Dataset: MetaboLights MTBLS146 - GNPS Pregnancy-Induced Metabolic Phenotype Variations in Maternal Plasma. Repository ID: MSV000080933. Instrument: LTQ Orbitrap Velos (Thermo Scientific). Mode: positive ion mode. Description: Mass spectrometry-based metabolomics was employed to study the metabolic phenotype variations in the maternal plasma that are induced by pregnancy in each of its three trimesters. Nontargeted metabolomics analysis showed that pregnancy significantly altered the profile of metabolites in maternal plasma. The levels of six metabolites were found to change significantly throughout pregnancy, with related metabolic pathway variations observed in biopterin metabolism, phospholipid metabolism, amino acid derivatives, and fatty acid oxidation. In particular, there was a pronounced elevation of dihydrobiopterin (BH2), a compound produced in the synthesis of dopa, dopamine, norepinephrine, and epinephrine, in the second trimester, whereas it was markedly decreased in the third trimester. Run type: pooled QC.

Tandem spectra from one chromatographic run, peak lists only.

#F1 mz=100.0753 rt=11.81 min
25-100%: m/z 69.0654
5-25%: m/z 54.9622; 55.9507; 57.0693; 71.0581; 72.0826; 83.1052
0-5%: m/z 75.0472; 83.9697; 87.0242; 88.0956; 89.1184

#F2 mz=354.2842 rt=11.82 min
25-100%: m/z 103.1298; 175.0921
5-25%: m/z 337.2901
0-5%: m/z 163.1077; 308.3180; 335.3080; 337.9164

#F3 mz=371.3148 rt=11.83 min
25-100%: m/z 129.0817; 147.0578; 241.1868; 259.2336
5-25%: m/z 111.1036; 268.3286; 311.1237; 339.2943; 353.2014; 355.2078
0-5%: m/z 283.2618; 315.3120; 325.2713; 335.2969; 357.3723

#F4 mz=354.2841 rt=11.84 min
25-100%: m/z 103.1332; 175.0848
5-25%: m/z 337.3241
0-5%: m/z 119.0840; 163.1477; 309.2770; 322.2433

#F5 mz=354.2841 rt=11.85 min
25-100%: m/z 103.1069; 175.0905
5-25%: m/z 337.3243
0-5%: m/z 119.1108; 163.1664; 267.0731; 309.3174; 310.2048

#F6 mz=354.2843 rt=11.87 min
25-100%: m/z 103.1091; 175.0857
5-25%: m/z 337.3127
0-5%: m/z 119.0783; 163.1430; 267.0886; 309.2701; 322.2914; 335.2745

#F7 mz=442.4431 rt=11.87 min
25-100%: m/z 299.3276; 424.7148
5-25%: m/z 384.4667
0-5%: m/z 188.1924; 373.4231

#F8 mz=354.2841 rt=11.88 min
25-100%: m/z 103.1103; 175.0925
5-25%: m/z 337.3002
0-5%: m/z 119.0666; 308.3536; 309.2164; 322.2946; 335.3324

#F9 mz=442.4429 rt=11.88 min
25-100%: m/z 424.7513
5-25%: m/z 355.4401
0-5%: m/z 298.7646

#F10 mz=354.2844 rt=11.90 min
25-100%: m/z 103.1001; 175.0963
5-25%: m/z 337.3461
0-5%: m/z 119.1034; 163.1469; 267.0650; 308.3179; 309.2884; 310.2372; 322.2609; 335.2753

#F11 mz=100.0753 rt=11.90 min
25-100%: m/z 57.0742; 68.0316; 75.0483; 81.0894
5-25%: m/z 66.9909; 73.0964; 73.9290

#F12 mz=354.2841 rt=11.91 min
25-100%: m/z 103.1004; 175.0881
5-25%: m/z 337.3103
0-5%: m/z 119.0514; 163.1974; 267.1500; 308.2337; 309.2628; 310.2364; 322.1718; 335.3365

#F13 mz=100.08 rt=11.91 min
25-100%: m/z 69.0444
5-25%: m/z 56.0381; 57.0304; 58.0470; 68.0667; 71.0664; 75.0126; 82.0400
0-5%: m/z 54.9941; 59.0857; 87.1151; 88.8745; 91.1088

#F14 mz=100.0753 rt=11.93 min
25-100%: m/z 56.0725; 57.0849; 58.0861; 68.0144; 72.0733; 83.1109
5-25%: m/z 72.9664; 75.0744

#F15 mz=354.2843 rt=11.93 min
25-100%: m/z 103.1092; 175.0952
5-25%: m/z 337.3212
0-5%: m/z 119.0620; 163.1767; 267.1033; 308.3007; 309.3533; 310.3080; 311.2005; 322.3318; 335.3964

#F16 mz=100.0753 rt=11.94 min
25-100%: m/z 57.0460; 68.1013; 81.1164
5-25%: m/z 55.0654; 55.9614; 74.9770; 84.1209; 89.0156

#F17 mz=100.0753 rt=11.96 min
25-100%: m/z 69.0915; 72.0539
5-25%: m/z 81.0875; 82.0744
0-5%: m/z 55.9590; 73.1016; 75.0190

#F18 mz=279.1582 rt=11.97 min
25-100%: m/z 149.0573; 205.0151
5-25%: m/z 261.2539
0-5%: m/z 151.1454; 165.1425; 167.0130; 173.2071; 181.2325; 195.2510; 201.0591; 209.1656; 219.2462; 221.2527; 222.2221; 223.1556; 233.2183; 234.1931; 235.1554; 236.1991; 237.1585; 243.2856; 247.0622; 249.0976; 251.0964; 252.0752; 262.2335; 264.1892

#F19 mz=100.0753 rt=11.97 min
25-100%: m/z 69.0866
5-25%: m/z 56.0514; 67.9993; 82.0908
0-5%: m/z 59.0786; 67.0741; 81.1002

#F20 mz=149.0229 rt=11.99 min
25-100%: m/z 116.9805; 121.0339
5-25%: m/z 85.0815; 119.0021; 131.1124
0-5%: m/z 81.1009; 101.0608; 105.0904; 122.1236; 130.1698; 135.1448

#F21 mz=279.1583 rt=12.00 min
25-100%: m/z 149.0435; 205.0525
5-25%: m/z 223.1342; 261.2776
0-5%: m/z 95.1327; 135.1449; 151.1580; 161.1314; 165.1434; 187.1404; 191.1485; 195.1844; 201.0473; 209.1637; 221.1377; 222.2362; 233.1421; 234.2109; 235.1584; 236.1757; 237.2087; 243.2969; 247.0940; 249.0538; 251.1266; 252.1273; 262.2897; 264.2212

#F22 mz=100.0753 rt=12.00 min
25-100%: m/z 57.0139; 69.0431; 72.0763
5-25%: m/z 55.0394; 55.9998; 71.0916; 82.0654; 88.1214
0-5%: m/z 73.0759; 75.0756; 84.0435

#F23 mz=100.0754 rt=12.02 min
25-100%: m/z 69.0936
5-25%: m/z 57.0192; 67.0596; 70.0464; 73.0885; 75.0368; 80.0900; 82.0955
0-5%: m/z 55.0814; 59.0421; 81.0850; 84.1135; 89.0213

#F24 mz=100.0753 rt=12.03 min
25-100%: m/z 69.0411
5-25%: m/z 55.9147; 57.0510; 71.0976; 74.9667; 82.0848
0-5%: m/z 54.9885; 73.0148; 87.0039; 88.9997

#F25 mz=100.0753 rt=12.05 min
25-100%: m/z 57.0680; 72.1023; 75.0959
5-25%: m/z 56.0419

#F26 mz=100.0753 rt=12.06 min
25-100%: m/z 69.0920
5-25%: m/z 56.9991; 70.0919; 75.0520; 82.0887
0-5%: m/z 74.0742; 87.0398

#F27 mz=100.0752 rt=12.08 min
25-100%: m/z 55.0809; 57.0246; 59.0233; 70.0992; 82.0596; 83.0819
5-25%: m/z 74.9910; 90.9845

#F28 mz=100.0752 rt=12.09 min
25-100%: m/z 69.0652
5-25%: m/z 57.0053; 71.0966; 72.0613; 83.1132
0-5%: m/z 67.0253; 75.0994; 87.0980

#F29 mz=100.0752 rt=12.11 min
25-100%: m/z 57.0856; 58.0631
5-25%: m/z 55.0746; 75.0214; 84.9681; 88.0208

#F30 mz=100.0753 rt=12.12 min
25-100%: m/z 69.0621
5-25%: m/z 56.9908; 74.9925; 82.0837
0-5%: m/z 55.0787; 56.0201; 59.0325; 68.1004; 88.0032

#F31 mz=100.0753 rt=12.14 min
25-100%: m/z 69.0447
5-25%: m/z 55.0762; 58.0492; 59.0362; 68.0864; 72.0705; 75.0077; 81.0968
0-5%: m/z 67.0848; 73.0089; 80.0256

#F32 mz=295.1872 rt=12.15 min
25-100%: m/z 183.0687; 232.8900; 263.2925; 277.2781
5-25%: m/z 238.2405; 245.2899; 249.2125; 250.2950; 251.1158; 252.1202; 264.2624; 265.1694; 267.1658
0-5%: m/z 171.1976; 179.1944; 218.9724; 221.2641; 223.0164; 233.9825; 235.1838; 237.1499; 239.2555; 253.1767; 266.2524; 276.2706; 278.2364; 279.2713; 280.1844

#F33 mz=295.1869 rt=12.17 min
25-100%: m/z 183.0866; 232.8980; 263.2470; 277.2111
5-25%: m/z 238.2735; 245.2622; 251.0514; 252.1396; 259.2958; 264.2800; 265.2163; 266.1505; 267.1838; 279.1899; 280.2200
0-5%: m/z 165.1567; 171.1464; 185.2384; 207.2012; 218.7698; 234.0224; 235.0678; 249.2428; 250.2410; 253.3012; 254.2669; 262.2211; 278.2372

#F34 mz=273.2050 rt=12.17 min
25-100%: m/z 143.0645; 161.0881
5-25%: m/z 129.0983; 215.1505; 227.1865; 228.2110; 241.2270
0-5%: m/z 111.0652; 167.1898; 180.0719; 181.1791; 214.2175; 216.2158; 229.1658; 230.1647; 231.2127; 242.2624; 243.1412; 245.3061; 255.2460; 264.7144

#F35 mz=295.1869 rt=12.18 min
25-100%: m/z 183.0716; 232.8972; 263.2986; 277.2556
5-25%: m/z 171.1911; 235.1859; 238.2947; 249.2706; 251.0910; 252.2137; 253.2025; 259.2423; 265.2808; 266.1909; 267.2952; 279.3150; 280.2409
0-5%: m/z 163.1963; 165.1548; 179.2135; 185.1938; 199.2054; 218.8821; 233.9483; 237.2598; 239.1936; 254.2730; 278.2322

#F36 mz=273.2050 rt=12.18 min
25-100%: m/z 143.0884; 161.0605
5-25%: m/z 129.0746; 241.1158
0-5%: m/z 111.0743; 161.8729; 180.1599; 181.0755; 213.1810; 214.1719; 215.1933; 216.1660; 217.2006; 227.1838; 228.1585; 229.1453; 230.1678; 231.2137; 243.1804; 245.2007; 255.2886; 258.2165; 264.7477

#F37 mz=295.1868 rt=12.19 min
25-100%: m/z 183.0581; 232.9092; 263.2696; 277.2957
5-25%: m/z 235.1367; 237.2640; 238.2389; 239.2589; 251.1508; 252.2007; 264.2160; 265.1733; 279.3329; 280.2235
0-5%: m/z 165.1281; 203.1364; 207.1473; 219.0949; 221.1941; 225.2088; 233.9113; 254.2339; 266.3290; 267.1657; 268.2696; 276.3264; 278.2549; 281.2003

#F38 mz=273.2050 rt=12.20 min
25-100%: m/z 143.0742; 161.0653
5-25%: m/z 129.0576; 215.1698; 227.1642; 228.1815; 229.2006; 230.1956; 241.2191; 256.2797
0-5%: m/z 111.0742; 180.1484; 214.2143; 216.1460; 217.2282; 231.1993; 242.1491; 243.2191; 245.2868; 255.1607; 258.1938; 259.1610

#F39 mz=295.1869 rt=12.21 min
25-100%: m/z 183.0814; 232.9328; 263.2679; 277.2541
5-25%: m/z 218.9799; 235.1177; 237.2651; 238.2784; 245.2602; 249.2095; 250.1766; 251.1493; 252.1754; 264.2181; 265.2522; 267.1768; 280.2090
0-5%: m/z 165.2148; 185.2148; 199.1901; 211.2198; 234.0633; 239.2418; 253.2535; 254.2860; 266.2455; 278.2285; 279.2909

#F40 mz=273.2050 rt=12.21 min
25-100%: m/z 143.0831; 161.0773
5-25%: m/z 129.0488; 215.1469; 227.1933; 228.2080; 229.1654; 230.1803; 241.1642
0-5%: m/z 111.1268; 161.9256; 175.1597; 185.1931; 200.0746; 201.1618; 214.2270; 216.1891; 217.1555; 231.2399; 240.0695; 242.2738; 243.0993; 244.0649; 255.1668; 258.2458

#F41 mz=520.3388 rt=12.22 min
25-100%: m/z 502.3696; 503.0312
0-5%: m/z 185.1093; 258.2221; 443.3847

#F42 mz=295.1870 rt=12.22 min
25-100%: m/z 183.0680; 232.9241; 263.2655; 277.2764
5-25%: m/z 233.8653; 238.2406; 245.1957; 250.2615; 251.0950; 252.2559; 253.2233; 254.2010; 264.2455; 265.1759; 266.2884; 267.2594; 279.2154; 280.3016
0-5%: m/z 171.1863; 225.2362; 235.1807; 237.2707; 239.1859; 249.3001; 259.2790; 262.2711; 278.2843; 285.7129

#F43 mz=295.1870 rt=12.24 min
25-100%: m/z 183.1031; 232.9280; 263.3216; 277.3220
5-25%: m/z 233.9439; 237.2447; 238.2487; 249.2381; 250.2044; 251.1652; 252.2491; 254.2673; 265.2166; 266.2714; 267.2907; 278.3112; 279.2859; 280.2457
0-5%: m/z 171.1400; 219.0930; 224.2699; 225.2809; 235.1400; 239.2142; 240.2534; 253.2301; 259.3086; 268.2198

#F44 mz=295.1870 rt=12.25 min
25-100%: m/z 183.0340; 232.9312; 263.2588; 277.2563
5-25%: m/z 233.9074; 238.2839; 250.1984; 251.1169; 252.2549; 254.2243; 264.2191; 265.2168; 267.2097; 279.2694; 280.3360
0-5%: m/z 199.2418; 207.1684; 218.9222; 221.2100; 225.1413; 235.1758; 237.2167; 239.3036; 245.2976; 249.1813; 253.2084; 266.1714; 278.2850

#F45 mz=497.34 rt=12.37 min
25-100%: m/z 479.5543
0-5%: m/z 258.3118; 419.4613; 480.3181

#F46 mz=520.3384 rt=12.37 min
25-100%: m/z 184.1141; 460.3639
5-25%: m/z 459.3542; 461.3546
0-5%: m/z 258.2106; 393.1724; 443.4463; 503.3698

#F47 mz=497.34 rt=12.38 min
25-100%: m/z 478.6546; 479.4832
0-5%: m/z 185.1283

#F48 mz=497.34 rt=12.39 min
25-100%: m/z 184.0856; 479.4111
5-25%: m/z 185.0809
0-5%: m/z 258.1973; 419.4090

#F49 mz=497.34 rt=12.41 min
25-100%: m/z 478.6758; 479.4227
0-5%: m/z 185.1151

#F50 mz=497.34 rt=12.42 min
25-100%: m/z 478.6502
5-25%: m/z 184.0958; 479.4067
0-5%: m/z 185.0978

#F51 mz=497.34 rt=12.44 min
25-100%: m/z 184.0834; 478.4171; 479.3799
5-25%: m/z 185.0758
0-5%: m/z 480.0908
